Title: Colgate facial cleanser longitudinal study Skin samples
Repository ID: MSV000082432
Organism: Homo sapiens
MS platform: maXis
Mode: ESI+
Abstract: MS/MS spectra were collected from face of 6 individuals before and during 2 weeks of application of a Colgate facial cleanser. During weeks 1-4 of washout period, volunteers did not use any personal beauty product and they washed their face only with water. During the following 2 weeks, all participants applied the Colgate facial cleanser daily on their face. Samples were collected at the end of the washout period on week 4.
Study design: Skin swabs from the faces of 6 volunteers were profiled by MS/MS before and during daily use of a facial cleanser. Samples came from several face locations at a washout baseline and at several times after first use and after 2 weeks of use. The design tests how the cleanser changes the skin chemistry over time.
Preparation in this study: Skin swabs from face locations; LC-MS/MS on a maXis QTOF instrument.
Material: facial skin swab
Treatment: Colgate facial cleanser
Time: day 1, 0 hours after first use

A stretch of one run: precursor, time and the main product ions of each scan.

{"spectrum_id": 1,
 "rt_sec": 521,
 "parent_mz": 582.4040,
 "peak_list": {"81.029": 23,"101.095": 19,"115.112": 91,"173.153": 108,"185.131": 25,"231.195": 21,"233.178": 19,"243.176": 29,"301.218": 23,"308.260": 19,"330.740": 26,"371.236": 23,"387.275": 22,"429.281": 20,"566.510": 53,"579.925": 19,"580.432": 41,"582.403": 1000}}

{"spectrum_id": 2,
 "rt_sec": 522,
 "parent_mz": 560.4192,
 "peak_list": {"99.080": 48,"115.075": 109,"115.109": 349,"117.089": 1000,"141.093": 38,"141.161": 38,"154.094": 42,"173.154": 435,"175.132": 463,"176.141": 122,"233.172": 333,"245.193": 39,"289.233": 40,"291.211": 106,"292.214": 40,"349.254": 82,"407.297": 80,"445.324": 48}}

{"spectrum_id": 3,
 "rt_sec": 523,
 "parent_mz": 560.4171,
 "peak_list": {"101.096": 85,"115.076": 96,"115.111": 567,"116.114": 57,"117.091": 1000,"118.096": 100,"173.117": 46,"173.153": 842,"175.132": 848,"231.200": 133,"233.173": 475,"291.210": 59,"303.149": 60,"349.261": 242,"376.001": 45,"407.298": 45,"483.363": 81,"558.430": 46}}

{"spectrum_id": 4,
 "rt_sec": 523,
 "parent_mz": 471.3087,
 "peak_list": {"93.068": 88,"101.059": 82,"108.089": 143,"109.099": 80,"137.128": 83,"181.103": 95,"183.144": 116,"197.123": 89,"209.157": 97,"215.111": 91,"267.155": 85,"284.249": 80,"309.124": 71,"411.320": 73,"454.402": 82,"468.345": 100,"469.397": 210,"471.310": 1000}}

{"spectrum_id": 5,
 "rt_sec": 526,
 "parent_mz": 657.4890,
 "peak_list": {"102.100": 579,"159.138": 621,"177.103": 522,"179.059": 564,"195.129": 557,"215.153": 515,"243.131": 522,"244.121": 428,"287.175": 515,"293.088": 407,"293.203": 386,"337.115": 400,"401.232": 386,"429.279": 978,"430.305": 550,"463.229": 450,"654.525": 479,"655.464": 1000}}

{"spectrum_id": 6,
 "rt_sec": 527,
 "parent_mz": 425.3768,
 "peak_list": {"93.066": 553,"95.086": 570,"97.100": 631,"109.101": 702,"123.113": 623,"136.053": 579,"137.056": 631,"177.164": 807,"189.167": 859,"195.095": 693,"215.180": 886,"221.104": 570,"232.211": 535,"271.248": 894,"287.277": 526,"367.312": 649,"407.371": 1000,"423.256": 614}}

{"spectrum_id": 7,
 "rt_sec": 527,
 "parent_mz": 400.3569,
 "peak_list": {"95.084": 278,"121.099": 470,"123.037": 238,"123.112": 221,"157.081": 242,"178.129": 238,"179.159": 267,"187.146": 281,"205.193": 253,"235.237": 253,"236.197": 221,"243.209": 217,"250.228": 199,"277.239": 210,"291.253": 224,"299.162": 295,"326.299": 217,"400.361": 1000}}

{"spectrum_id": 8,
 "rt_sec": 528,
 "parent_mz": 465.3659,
 "peak_list": {"98.072": 447,"101.057": 454,"137.055": 546,"165.058": 383,"195.135": 383,"213.198": 369,"223.067": 411,"224.065": 390,"228.139": 383,"236.244": 596,"247.240": 348,"250.251": 348,"268.269": 596,"297.084": 1000,"365.191": 348,"368.967": 348,"377.247": 411,"436.381": 560}}

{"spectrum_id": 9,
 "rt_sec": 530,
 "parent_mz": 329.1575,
 "peak_list": {"109.065": 121,"123.081": 200,"125.055": 114,"125.098": 103,"155.109": 112,"197.079": 106,"207.120": 125,"251.170": 99,"258.241": 127,"266.254": 112,"270.220": 125,"273.109": 155,"283.148": 103,"284.988": 159,"286.284": 241,"327.140": 147,"327.182": 97,"329.155": 1000}}

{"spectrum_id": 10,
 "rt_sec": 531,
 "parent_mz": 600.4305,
 "peak_list": {"81.030": 85,"101.094": 53,"115.110": 500,"117.090": 435,"173.153": 1000,"174.157": 105,"175.132": 307,"214.154": 144,"231.195": 185,"232.203": 54,"233.172": 297,"243.176": 53,"272.195": 65,"289.238": 136,"307.244": 52,"387.272": 75,"407.300": 60,"429.279": 62}}

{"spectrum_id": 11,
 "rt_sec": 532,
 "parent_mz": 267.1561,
 "peak_list": {"187.146": 104,"207.066": 166,"239.146": 64,"249.108": 124,"249.140": 114,"249.200": 96,"250.111": 86,"250.139": 88,"267.155": 1000}}

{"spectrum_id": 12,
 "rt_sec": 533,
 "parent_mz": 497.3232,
 "peak_list": {"95.051": 225,"109.102": 107,"113.129": 118,"167.142": 143,"185.129": 141,"197.081": 146,"219.103": 179,"231.204": 146,"242.140": 171,"242.231": 156,"252.173": 164,"269.234": 133,"284.816": 102,"309.175": 123,"354.812": 115,"452.188": 135,"495.251": 156,"497.328": 1000}}

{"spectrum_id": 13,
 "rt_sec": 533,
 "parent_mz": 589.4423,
 "peak_list": {"99.080": 47,"115.074": 168,"115.110": 605,"116.115": 38,"117.090": 1000,"118.095": 47,"159.139": 40,"173.152": 765,"174.156": 184,"175.132": 784,"176.138": 69,"231.196": 67,"233.171": 260,"234.177": 57,"291.216": 233,"310.312": 51,"349.257": 101,"589.448": 95}}

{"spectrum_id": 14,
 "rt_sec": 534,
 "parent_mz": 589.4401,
 "peak_list": {"99.080": 77,"101.094": 92,"115.073": 167,"115.109": 693,"116.113": 60,"117.090": 932,"157.122": 61,"159.134": 58,"173.152": 1000,"174.158": 128,"175.131": 564,"231.194": 99,"233.174": 458,"291.214": 235,"310.307": 66,"349.250": 78,"582.430": 57,"589.434": 68}}

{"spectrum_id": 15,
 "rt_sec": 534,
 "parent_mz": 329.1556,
 "peak_list": {"115.072": 109,"138.100": 93,"151.113": 130,"153.089": 111,"177.123": 121,"181.082": 136,"191.143": 62,"199.092": 95,"213.111": 146,"265.945": 37,"312.230": 107,"327.122": 74,"327.190": 64,"327.207": 64,"329.156": 1000}}

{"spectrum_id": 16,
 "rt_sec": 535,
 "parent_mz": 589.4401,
 "peak_list": {"115.110": 419,"117.090": 1000,"173.152": 377,"174.159": 65,"175.132": 635,"176.134": 85,"231.192": 171,"233.175": 391,"234.181": 82,"251.183": 60,"273.200": 61,"291.213": 132,"292.219": 66,"309.224": 72,"310.304": 61,"349.270": 66,"407.299": 69,"465.342": 67}}

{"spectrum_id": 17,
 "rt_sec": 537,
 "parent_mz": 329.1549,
 "peak_list": {"98.982": 144,"109.102": 103,"111.042": 82,"126.099": 100,"129.052": 111,"149.053": 92,"165.084": 70,"195.098": 103,"217.155": 112,"227.076": 90,"241.194": 87,"251.126": 107,"263.886": 76,"283.156": 103,"304.194": 112,"327.130": 101,"327.182": 87,"329.156": 1000}}

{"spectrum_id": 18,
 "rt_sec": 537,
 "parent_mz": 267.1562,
 "peak_list": {"209.082": 162,"209.115": 178,"211.142": 46,"221.188": 114,"231.053": 187,"231.214": 181,"249.142": 211,"251.190": 105,"265.188": 78,"265.249": 116,"267.155": 1000}}

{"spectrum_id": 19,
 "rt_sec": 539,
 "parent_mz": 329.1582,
 "peak_list": {"125.097": 176,"155.108": 88,"174.993": 114,"181.092": 150,"230.137": 108,"233.079": 102,"245.205": 174,"251.008": 88,"252.128": 98,"255.116": 154,"283.150": 88,"310.270": 98,"310.302": 98,"311.231": 130,"327.159": 100,"327.189": 166,"327.210": 146,"329.154": 1000}}

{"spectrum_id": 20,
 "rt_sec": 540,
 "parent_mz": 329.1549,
 "peak_list": {"111.081": 151,"153.126": 99,"169.089": 99,"198.082": 135,"241.129": 109,"244.124": 151,"252.998": 97,"253.135": 109,"255.111": 127,"258.931": 174,"271.238": 170,"283.277": 146,"286.287": 186,"291.213": 97,"327.104": 109,"327.143": 97,"327.171": 89,"329.157": 1000}}

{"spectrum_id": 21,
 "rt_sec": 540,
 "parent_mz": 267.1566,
 "peak_list": {"111.078": 698,"119.084": 920,"190.127": 1000,"209.120": 587,"223.122": 476,"233.232": 842,"235.206": 810}}

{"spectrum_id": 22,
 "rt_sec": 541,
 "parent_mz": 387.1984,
 "peak_list": {"89.053": 217,"101.071": 254,"121.092": 169,"138.059": 309,"157.085": 261,"166.106": 163,"183.057": 217,"226.190": 136,"230.140": 149,"263.198": 176,"296.267": 163,"315.223": 159,"339.336": 169,"374.097": 217,"385.189": 136,"385.253": 200,"385.288": 146,"387.197": 1000}}

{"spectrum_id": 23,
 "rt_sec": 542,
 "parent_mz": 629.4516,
 "peak_list": {"81.030": 80,"115.110": 665,"116.115": 75,"117.090": 642,"173.153": 1000,"174.156": 85,"175.132": 393,"185.134": 113,"214.154": 131,"231.192": 230,"233.175": 232,"243.176": 95,"289.238": 68,"291.215": 117,"349.258": 92,"369.260": 66,"371.234": 83,"627.473": 80}}

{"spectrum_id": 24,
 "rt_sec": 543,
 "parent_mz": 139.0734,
 "peak_list": {"79.016": 137,"111.077": 181,"139.072": 1000}}

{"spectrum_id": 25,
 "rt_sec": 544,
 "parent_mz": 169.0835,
 "peak_list": {"109.063": 180,"123.078": 177,"141.120": 210,"169.087": 1000}}

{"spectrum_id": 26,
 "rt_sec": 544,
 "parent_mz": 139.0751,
 "peak_list": {"121.100": 175,"139.074": 1000}}

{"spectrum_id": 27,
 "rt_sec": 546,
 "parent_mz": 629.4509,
 "peak_list": {"81.030": 84,"101.094": 70,"115.074": 72,"115.110": 742,"117.090": 594,"173.152": 1000,"174.155": 109,"175.131": 434,"185.134": 68,"214.153": 219,"231.195": 251,"233.173": 382,"243.175": 157,"272.195": 69,"291.215": 170,"349.256": 91,"407.297": 61,"429.283": 71}}

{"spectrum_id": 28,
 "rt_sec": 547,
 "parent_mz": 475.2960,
 "peak_list": {"141.046": 94,"231.172": 97,"243.125": 107,"244.129": 135,"251.046": 613,"253.173": 126,"290.155": 104,"293.220": 110,"295.201": 97,"307.079": 94,"307.110": 243,"308.107": 253,"363.173": 725,"364.181": 164,"419.232": 1000,"420.240": 216,"473.265": 113,"475.300": 565}}

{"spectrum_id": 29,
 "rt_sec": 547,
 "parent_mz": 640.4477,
 "peak_list": {"97.061": 133,"115.111": 193,"116.114": 122,"117.092": 126,"127.075": 158,"133.082": 134,"173.155": 322,"174.154": 119,"175.131": 310,"214.154": 136,"233.171": 128,"313.199": 191,"407.327": 116,"446.261": 117,"637.465": 119,"637.534": 280,"637.971": 169,"640.439": 1000}}

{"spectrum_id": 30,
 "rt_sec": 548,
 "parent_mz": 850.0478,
 "peak_list": {"175.133": 31,"203.124": 30,"233.173": 26,"245.936": 35,"247.932": 28,"299.932": 26,"359.948": 29,"451.953": 27,"523.960": 27,"543.976": 46,"563.966": 29,"655.978": 36,"675.980": 127,"695.985": 26,"807.997": 1000,"809.005": 184,"847.610": 26,"850.047": 536}}

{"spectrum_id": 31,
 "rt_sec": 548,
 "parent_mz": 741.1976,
 "peak_list": {"149.046": 103,"239.097": 169,"240.095": 134,"248.979": 85,"266.997": 123,"281.049": 192,"299.061": 1000,"300.061": 347,"355.072": 210,"356.076": 137,"359.023": 293,"415.040": 106,"429.091": 382,"430.089": 253,"431.085": 160,"503.107": 270,"504.095": 193,"505.097": 95}}

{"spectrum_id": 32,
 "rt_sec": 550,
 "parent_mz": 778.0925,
 "peak_list": {"87.045": 132,"113.058": 111,"133.082": 104,"155.180": 111,"183.076": 104,"248.144": 125,"255.233": 156,"256.970": 138,"285.167": 128,"295.263": 236,"325.307": 105,"355.065": 113,"439.988": 132,"561.980": 168,"649.414": 101,"694.000": 1000,"736.037": 279,"741.608": 101}}

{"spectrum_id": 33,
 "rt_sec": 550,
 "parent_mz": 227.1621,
 "peak_list": {"97.059": 267,"109.061": 199,"121.103": 417,"127.113": 272,"141.087": 262,"167.138": 228,"169.084": 223,"185.117": 170,"209.151": 583,"209.189": 53,"227.165": 1000}}

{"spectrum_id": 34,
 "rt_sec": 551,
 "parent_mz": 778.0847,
 "peak_list": {"117.087": 207,"133.085": 231,"199.165": 115,"203.127": 158,"219.133": 128,"233.171": 261,"295.261": 397,"309.276": 168,"359.255": 143,"399.962": 115,"407.947": 126,"449.955": 150,"561.972": 118,"693.990": 1000,"736.025": 217,"737.057": 173,"775.589": 133,"778.091": 565}}

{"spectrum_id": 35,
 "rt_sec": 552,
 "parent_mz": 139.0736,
 "peak_list": {"121.100": 121,"139.073": 1000}}

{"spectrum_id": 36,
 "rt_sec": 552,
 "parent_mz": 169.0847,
 "peak_list": {"95.083": 139,"109.061": 482,"111.041": 180,"127.072": 191,"151.072": 169,"169.083": 1000}}

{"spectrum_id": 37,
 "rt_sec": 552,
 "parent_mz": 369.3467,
 "peak_list": {"101.060": 168,"107.088": 141,"139.072": 146,"175.138": 119,"179.135": 119,"184.993": 109,"189.159": 207,"195.091": 104,"203.169": 104,"217.193": 121,"218.127": 210,"237.162": 106,"285.003": 131,"293.206": 136,"308.030": 101,"349.330": 143,"367.343": 156,"369.349": 1000}}

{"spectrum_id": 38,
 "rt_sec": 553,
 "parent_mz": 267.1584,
 "peak_list": {"123.075": 131,"129.050": 1000,"137.091": 571,"147.112": 381,"171.115": 714,"185.097": 726,"185.133": 488,"193.124": 655,"198.114": 405,"208.135": 571,"213.123": 619,"231.135": 595,"249.156": 774}}

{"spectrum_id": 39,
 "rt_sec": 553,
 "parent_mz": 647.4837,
 "peak_list": {"115.075": 151,"115.111": 626,"117.090": 937,"118.095": 66,"159.135": 60,"173.153": 1000,"174.156": 122,"175.132": 884,"176.135": 84,"231.161": 66,"231.194": 171,"232.198": 87,"233.175": 496,"234.177": 97,"291.217": 192,"292.221": 58,"349.256": 141,"407.301": 98}}

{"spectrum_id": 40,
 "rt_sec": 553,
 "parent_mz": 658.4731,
 "peak_list": {"81.029": 63,"99.080": 48,"101.094": 134,"115.077": 77,"115.111": 525,"117.090": 702,"159.138": 52,"173.153": 1000,"174.154": 58,"175.132": 461,"176.137": 85,"214.149": 73,"231.193": 220,"233.175": 277,"289.234": 90,"291.217": 77,"430.280": 47,"485.341": 72}}

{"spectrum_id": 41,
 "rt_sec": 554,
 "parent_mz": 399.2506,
 "peak_list": {"105.035": 440,"125.055": 272,"125.068": 288,"169.086": 251,"181.090": 382,"239.125": 335,"263.163": 262,"280.243": 215,"284.076": 461,"297.746": 110,"299.163": 1000,"303.227": 152,"317.317": 257,"321.267": 168,"323.291": 272,"327.200": 220,"351.330": 304,"379.239": 110}}

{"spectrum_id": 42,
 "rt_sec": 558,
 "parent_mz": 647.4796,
 "peak_list": {"99.079": 91,"101.095": 115,"115.074": 169,"115.110": 784,"116.114": 63,"117.091": 1000,"173.152": 985,"174.156": 137,"175.133": 906,"176.134": 72,"231.195": 180,"232.205": 57,"233.173": 472,"234.179": 81,"291.219": 305,"349.258": 126,"407.302": 87,"523.389": 58}}

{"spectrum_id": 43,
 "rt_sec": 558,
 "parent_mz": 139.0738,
 "peak_list": {"81.068": 55,"110.069": 135,"139.075": 1000}}

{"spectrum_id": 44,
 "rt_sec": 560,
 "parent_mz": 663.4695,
 "peak_list": {"115.107": 392,"117.089": 182,"327.082": 574,"328.079": 259,"369.256": 194,"383.138": 685,"383.164": 486,"384.139": 211,"439.199": 843,"439.216": 683,"440.217": 301,"495.270": 968,"496.277": 526,"551.324": 883,"551.352": 1000,"552.325": 232,"607.390": 545,"608.399": 532}}

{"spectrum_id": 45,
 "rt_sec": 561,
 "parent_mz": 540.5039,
 "peak_list": {"124.092": 124,"175.130": 120,"214.172": 100,"223.062": 102,"238.252": 287,"250.253": 1000,"251.254": 492,"252.264": 167,"264.268": 277,"268.270": 368,"283.190": 139,"309.218": 98,"424.172": 151,"504.477": 133,"505.486": 147,"510.420": 116,"522.488": 765,"523.508": 351}}

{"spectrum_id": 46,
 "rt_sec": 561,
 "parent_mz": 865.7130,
 "peak_list": {"99.089": 49,"101.096": 58,"117.094": 101,"145.123": 1000,"146.136": 48,"157.118": 37,"175.139": 112,"215.158": 36,"217.177": 50,"233.188": 39,"289.240": 473,"291.230": 61,"313.318": 43,"349.249": 60,"361.293": 38,"361.321": 51,"433.346": 74,"433.381": 45}}

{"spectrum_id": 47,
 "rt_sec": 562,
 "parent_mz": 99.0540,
 "peak_list": {"98.974": 116,"99.055": 1000}}

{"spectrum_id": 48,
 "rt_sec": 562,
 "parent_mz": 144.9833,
 "peak_list": {"121.967": 1000,"122.968": 76,"131.965": 289,"144.980": 976}}

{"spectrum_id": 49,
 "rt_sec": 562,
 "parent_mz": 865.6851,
 "peak_list": {"117.091": 156,"145.121": 1000,"146.122": 176,"147.120": 87,"176.141": 98,"217.171": 116,"217.190": 129,"255.155": 102,"277.171": 65,"289.239": 470,"290.242": 195,"293.201": 74,"361.297": 94,"388.222": 67,"433.344": 152,"487.308": 65,"505.382": 68,"577.474": 66}}

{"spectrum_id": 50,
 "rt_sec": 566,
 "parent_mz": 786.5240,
 "peak_list": {"117.086": 89,"124.086": 1000,"125.085": 95,"159.141": 75,"229.225": 78,"327.073": 105,"383.145": 87,"439.212": 136,"440.226": 133,"495.265": 162,"496.286": 105,"607.395": 171,"608.384": 91,"663.460": 519,"664.471": 300,"665.458": 82,"783.625": 80,"786.526": 134}}

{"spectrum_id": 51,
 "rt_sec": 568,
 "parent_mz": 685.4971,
 "peak_list": {"81.030": 56,"101.095": 84,"115.073": 61,"115.110": 682,"117.089": 444,"173.152": 1000,"174.154": 133,"175.131": 306,"176.132": 61,"185.133": 54,"214.153": 107,"231.195": 256,"233.171": 263,"243.173": 75,"289.236": 56,"291.214": 147,"301.217": 49,"349.258": 55}}

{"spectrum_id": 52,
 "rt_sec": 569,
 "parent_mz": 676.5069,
 "peak_list": {"101.101": 66,"115.074": 104,"115.109": 693,"116.112": 53,"117.089": 943,"118.092": 57,"173.115": 60,"173.152": 1000,"174.157": 131,"175.131": 694,"176.133": 114,"231.193": 271,"233.173": 500,"234.183": 54,"291.215": 261,"349.255": 132,"407.296": 110,"523.386": 77}}

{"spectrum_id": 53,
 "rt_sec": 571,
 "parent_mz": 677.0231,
 "peak_list": {"99.073": 143,"101.092": 195,"115.111": 731,"117.090": 995,"118.091": 117,"173.114": 163,"173.159": 1000,"174.157": 123,"175.129": 632,"176.152": 128,"231.196": 317,"232.201": 105,"233.175": 498,"291.224": 222,"292.248": 98,"349.255": 150,"407.263": 78,"541.361": 89}}

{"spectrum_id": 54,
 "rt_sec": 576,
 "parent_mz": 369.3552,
 "peak_list": {"81.072": 429,"107.086": 353,"137.128": 388,"147.127": 383,"149.095": 424,"161.123": 371,"161.142": 1000,"175.139": 583,"181.088": 371,"189.149": 418,"230.208": 441,"233.216": 394,"245.229": 406,"253.161": 588,"269.142": 477,"287.271": 542,"311.177": 606,"350.191": 388}}

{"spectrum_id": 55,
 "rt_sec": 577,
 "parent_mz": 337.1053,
 "peak_list": {"137.061": 929,"139.077": 366,"173.134": 521,"201.082": 958,"203.173": 507,"213.120": 1000,"226.220": 789,"277.125": 845,"279.219": 535,"292.113": 155,"294.155": 535,"303.316": 831,"317.212": 704,"321.303": 732,"335.104": 634,"335.235": 605}}

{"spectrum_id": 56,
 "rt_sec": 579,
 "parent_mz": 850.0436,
 "peak_list": {"117.082": 159,"173.147": 158,"175.984": 115,"199.146": 98,"233.188": 265,"267.978": 103,"299.921": 116,"655.905": 108,"675.960": 260,"676.014": 169,"676.060": 183,"676.971": 100,"807.949": 877,"807.981": 1000,"808.034": 486,"808.074": 665,"808.945": 158,"808.991": 153}}

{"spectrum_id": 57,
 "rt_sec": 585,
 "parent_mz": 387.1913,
 "peak_list": {"102.123": 625,"123.080": 464,"126.068": 509,"132.107": 375,"135.119": 1000,"137.089": 724,"180.108": 589,"213.116": 581,"256.118": 536,"265.154": 375,"289.186": 393,"299.058": 393,"327.226": 304,"343.205": 527,"368.280": 581,"385.249": 670,"385.273": 661,"385.350": 402}}

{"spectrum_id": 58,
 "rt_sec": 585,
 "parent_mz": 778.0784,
 "peak_list": {"115.087": 129,"133.083": 143,"157.124": 190,"175.131": 252,"223.064": 131,"235.155": 210,"237.226": 147,"249.164": 151,"315.953": 149,"409.955": 141,"441.280": 161,"447.096": 129,"693.988": 1000,"694.038": 331,"695.011": 163,"736.012": 196,"736.095": 187,"737.054": 175}}

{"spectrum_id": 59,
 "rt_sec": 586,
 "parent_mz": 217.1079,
 "peak_list": {"111.044": 200,"121.093": 1000,"174.964": 390}}

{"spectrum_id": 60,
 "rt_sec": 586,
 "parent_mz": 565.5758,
 "peak_list": {"132.097": 157,"219.027": 145,"266.132": 124,"281.288": 155,"281.311": 240,"282.274": 496,"282.305": 614,"306.190": 159,"309.329": 178,"310.339": 1000,"311.133": 141,"311.306": 438,"319.186": 136,"327.323": 407,"547.559": 194,"562.375": 143,"563.425": 145,"563.498": 165}}

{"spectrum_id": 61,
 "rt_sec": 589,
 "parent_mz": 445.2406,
 "peak_list": {"113.136": 114,"121.042": 95,"123.077": 213,"132.096": 95,"155.086": 69,"197.086": 118,"211.095": 73,"212.135": 97,"223.057": 95,"266.189": 93,"276.921": 138,"295.193": 95,"297.198": 136,"390.167": 77,"392.272": 73,"443.293": 329,"443.337": 114,"445.238": 1000}}

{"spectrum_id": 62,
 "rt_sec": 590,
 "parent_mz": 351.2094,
 "peak_list": {"115.076": 295,"161.092": 262,"177.153": 74,"178.131": 557,"190.895": 651,"201.112": 396,"223.096": 295,"235.099": 349,"237.070": 376,"240.264": 289,"334.234": 242,"349.159": 678,"349.193": 1000}}

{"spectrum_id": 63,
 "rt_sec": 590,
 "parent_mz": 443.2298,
 "peak_list": {"125.017": 471,"137.056": 765,"137.096": 569,"183.101": 706,"191.141": 637,"229.112": 843,"236.127": 451,"237.141": 539,"251.124": 441,"313.163": 490,"329.158": 500,"341.191": 608,"349.871": 471,"359.055": 569,"365.299": 500,"367.220": 637,"399.236": 1000,"441.145": 814}}

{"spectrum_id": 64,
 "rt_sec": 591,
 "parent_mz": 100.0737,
 "peak_list": {"99.046": 171,"100.073": 1000}}

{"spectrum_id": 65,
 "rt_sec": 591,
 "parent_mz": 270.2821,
 "peak_list": {"123.071": 691,"182.098": 837,"197.076": 1000,"211.203": 891,"237.209": 600}}

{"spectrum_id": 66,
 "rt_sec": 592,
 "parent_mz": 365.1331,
 "peak_list": {"87.038": 113,"124.080": 107,"130.992": 78,"145.085": 81,"173.151": 53,"177.126": 62,"187.164": 81,"223.097": 76,"239.126": 89,"271.169": 89,"273.085": 53,"317.059": 60,"323.171": 66,"347.305": 78,"363.163": 128,"363.212": 61,"363.258": 54,"365.129": 1000}}

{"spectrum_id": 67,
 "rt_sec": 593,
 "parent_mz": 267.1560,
 "peak_list": {"125.061": 505,"125.115": 209,"127.084": 1000,"143.048": 176,"175.085": 198,"207.142": 605,"208.139": 484,"231.153": 714,"233.090": 516,"233.232": 472,"238.157": 582,"250.086": 275,"265.150": 560}}

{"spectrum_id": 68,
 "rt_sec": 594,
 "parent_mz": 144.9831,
 "peak_list": {"85.046": 41,"103.940": 34,"121.965": 1000,"122.970": 50,"131.965": 175,"144.985": 962}}

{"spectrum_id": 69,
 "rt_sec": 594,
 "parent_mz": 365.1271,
 "peak_list": {"115.076": 139,"153.022": 81,"183.089": 131,"195.103": 81,"213.178": 81,"251.099": 40,"284.289": 103,"307.147": 65,"309.181": 136,"333.025": 128,"336.897": 61,"363.108": 55,"363.175": 186,"365.130": 1000}}

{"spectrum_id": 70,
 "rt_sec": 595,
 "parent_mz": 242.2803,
 "peak_list": {"106.948": 121,"150.969": 93,"171.979": 121,"174.923": 134,"175.968": 192,"184.092": 197,"187.986": 110,"193.013": 255,"201.992": 74,"223.079": 99,"225.042": 131,"242.283": 1000}}

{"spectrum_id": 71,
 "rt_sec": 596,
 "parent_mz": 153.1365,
 "peak_list": {"113.090": 24,"153.137": 1000}}

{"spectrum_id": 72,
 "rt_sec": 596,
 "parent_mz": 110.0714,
 "peak_list": {"100.962": 155,"110.068": 1000}}

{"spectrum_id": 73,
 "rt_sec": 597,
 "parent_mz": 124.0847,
 "peak_list": {"102.941": 16,"105.940": 15,"115.955": 11,"116.965": 17,"116.986": 15,"119.948": 8,"124.083": 1000}}

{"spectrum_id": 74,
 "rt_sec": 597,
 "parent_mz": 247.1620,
 "peak_list": {"124.083": 1000,"125.098": 52,"165.118": 62,"189.092": 36,"189.127": 24,"206.137": 48,"207.116": 21,"247.161": 320}}

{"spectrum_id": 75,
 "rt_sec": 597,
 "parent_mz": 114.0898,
 "peak_list": {"90.942": 1000,"93.948": 309,"93.960": 387,"104.943": 619,"108.955": 542}}

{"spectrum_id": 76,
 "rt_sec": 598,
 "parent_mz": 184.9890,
 "peak_list": {"116.960": 117,"116.984": 193,"117.970": 339,"117.988": 583,"119.979": 122,"124.098": 228,"135.999": 109,"140.000": 153,"141.007": 257,"142.968": 113,"159.983": 126,"160.954": 135,"160.981": 157,"161.957": 301,"161.980": 1000,"162.980": 108,"179.992": 897,"184.992": 132}}

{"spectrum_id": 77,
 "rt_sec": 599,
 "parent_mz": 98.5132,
 "peak_list": {"77.991": 223,"82.999": 178,"87.005": 1000,"90.958": 243,"95.997": 247,"97.012": 294}}
